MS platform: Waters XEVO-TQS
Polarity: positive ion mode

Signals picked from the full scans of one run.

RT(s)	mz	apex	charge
11	833.842	2.1e7	-
18	686.499	2.5e7	-
19	734.312	2.9e7	-
19	750.890	2.5e7	-
19	750.826	2.4e7	-
19	327.394	2.4e7	-
22	832.498	2.3e7	-
29	694.628	2.4e7	-
31	833.970	2.4e7	-
32	240.010	2.4e7	-
33	833.842	2.4e7	-
35	834.034	2.4e7	-
35	513.801	2.4e7	-
39	694.756	2.3e7	-
41	686.691	2.3e7	-
42	833.970	2.7e7	-
42	750.954	2.5e7	-
42	751.210	2.3e7	-
43	833.202	2.6e7	-
43	832.562	2.5e7	-
43	833.778	2.4e7	-
43	834.162	2.2e7	-
45	686.435	2.6e7	-
45	409.525	2.6e7	-
45	536.269	2.5e7	-
47	832.370	2.3e7	-
48	712.550	2.3e7	-
49	832.434	2.4e7	-
49	833.714	2.3e7	-
51	694.628	2.5e7	-
51	239.946	2.3e7	-
55	832.690	2.7e7	-
55	535.757	2.6e7	-
56	750.890	2.5e7	-
56	694.692	2.2e7	-
59	513.801	2.6e7	-
64	833.906	2.3e7	-
66	734.312	2.8e7	-
67	686.435	2.3e7	-
69	409.525	2.6e7	-
69	327.394	2.4e7	-
70	832.562	2.6e7	-
70	831.602	2.4e7	-
70	736.937	2.3e7	-
71	535.693	2.5e7	-
71	751.146	2.4e7	-
72	832.306	2.5e7	-
74	737.001	2.1e7	-
75	750.954	2.5e7	-
77	303.644	2.7e7	-
77	240.522	2.0e7	-
78	388.336	2.3e7	-
78	388.208	2.0e7	-
81	760.299	2.3e7	-
81	833.074	2.3e7	-
82	759.403	2.7e7	-
82	759.531	2.5e7	-
82	686.371	2.5e7	-
82	759.467	2.3e7	-
82	831.602	2.3e7	-
82	759.339	2.3e7	-
82	536.205	2.2e7	-
83	536.077	2.3e7	-
85	612.249	2.8e7	-
85	611.481	2.6e7	-
85	612.313	2.5e7	-
85	832.242	2.4e7	-
85	832.754	2.2e7	-
86	759.595	2.7e7	-
86	832.946	2.5e7	-
86	832.882	2.4e7	-
86	832.626	2.4e7	-
86	535.949	2.3e7	-
86	832.690	2.3e7	-
86	833.138	2.3e7	-
86	832.818	2.2e7	-
86	612.377	2.2e7	-
86	832.306	2.1e7	-
87	611.417	2.7e7	-
87	714.534	2.6e7	-
87	535.885	2.3e7	-
87	536.269	2.1e7	-
88	535.821	2.3e7	-
89	712.486	2.5e7	-
90	487.749	3.7e7	-
90	515.850	3.7e7	-
91	459.839	3.5e7	-
91	513.801	3.5e7	-
91	487.813	3.0e7	-
91	515.914	3.0e7	-
91	388.528	2.6e7	-
91	515.978	2.4e7	-
91	388.592	2.3e7	-
91	326.305	2.2e7	-
91	460.352	2.1e7	-
93	388.336	3.1e7	-
93	388.400	3.0e7	-
93	388.016	3.0e7	-
93	388.208	2.9e7	-
93	388.144	2.8e7	-
93	388.464	2.7e7	-
93	387.952	2.6e7	-
93	326.369	2.4e7	-
94	303.644	3.1e7	-
94	387.888	2.2e7	-
95	388.080	2.8e7	-
95	326.049	2.1e7	-
96	240.010	3.8e7	-
96	240.522	3.1e7	-
96	362.730	2.9e7	-
96	388.272	2.9e7	-
96	326.241	2.6e7	-
96	326.433	2.4e7	-
96	326.177	2.4e7	-
96	326.113	2.2e7	-
97	240.394	4.1e7	-
97	240.138	4.0e7	-
97	239.946	3.7e7	-
97	239.882	3.6e7	-
97	240.458	3.5e7	-
97	239.818	3.2e7	-
97	334.756	2.8e7	-
97	239.754	2.2e7	-
97	240.586	2.0e7	-
97	346.150	1.9e7	-
97	346.278	1.8e7	-
97	334.820	1.8e7	-
97	346.214	1.8e7	-
97	346.342	1.8e7	-
97	346.022	1.8e7	-
97	268.114	1.8e7	-
97	346.406	1.7e7	-
98	305.692	3.3e7	-
98	305.756	2.1e7	-
107	760.299	2.8e7	-
107	760.363	2.5e7	-
107	585.109	2.0e7	-
107	585.173	2.0e7	-
109	751.082	5.4e7	-
109	750.954	4.9e7	-
109	750.762	4.5e7	-
109	751.210	4.4e7	-
109	751.274	4.0e7	-
109	751.338	3.4e7	-
109	757.483	2.9e7	-
109	751.402	2.8e7	-
109	751.850	2.5e7	-
109	752.170	2.4e7	-
109	751.786	2.4e7	-
109	751.722	2.4e7	-
110	751.018	4.9e7	-
110	751.146	4.8e7	-
110	736.617	3.5e7	-
110	750.570	3.1e7	-
110	760.427	1.9e7	-
111	750.826	5.0e7	-
111	750.698	4.2e7	-
111	750.634	3.8e7	-
111	751.914	2.9e7	-
111	751.594	2.5e7	-
111	695.012	2.3e7	-
112	751.466	2.5e7	-
113	750.890	4.9e7	-
113	694.500	3.6e7	-
113	832.306	3.0e7	-
113	834.098	2.9e7	-
113	694.692	2.9e7	-
113	712.550	2.8e7	-
113	833.778	2.8e7	-
113	751.978	2.7e7	-
113	694.820	2.7e7	-
113	694.628	2.6e7	-
113	695.076	2.5e7	-
113	712.614	2.3e7	-
113	686.883	2.3e7	-
113	695.140	2.3e7	-
113	687.011	2.3e7	-
113	686.691	2.2e7	-
113	687.075	2.2e7	-
114	737.193	4.2e7	-
114	736.680	3.8e7	-
114	833.074	3.3e7	-
114	832.242	3.2e7	-
114	831.666	3.2e7	-
114	694.564	3.1e7	-
114	831.602	2.9e7	-
114	737.897	2.9e7	-
114	833.842	2.8e7	-
114	832.626	2.8e7	-
114	833.650	2.8e7	-
114	833.202	2.8e7	-
114	833.266	2.6e7	-
114	832.370	2.6e7	-
114	832.434	2.5e7	-
114	833.522	2.5e7	-
114	834.162	2.5e7	-
114	327.394	2.4e7	-
114	686.755	2.4e7	-
114	712.678	2.3e7	-
114	686.499	2.3e7	-
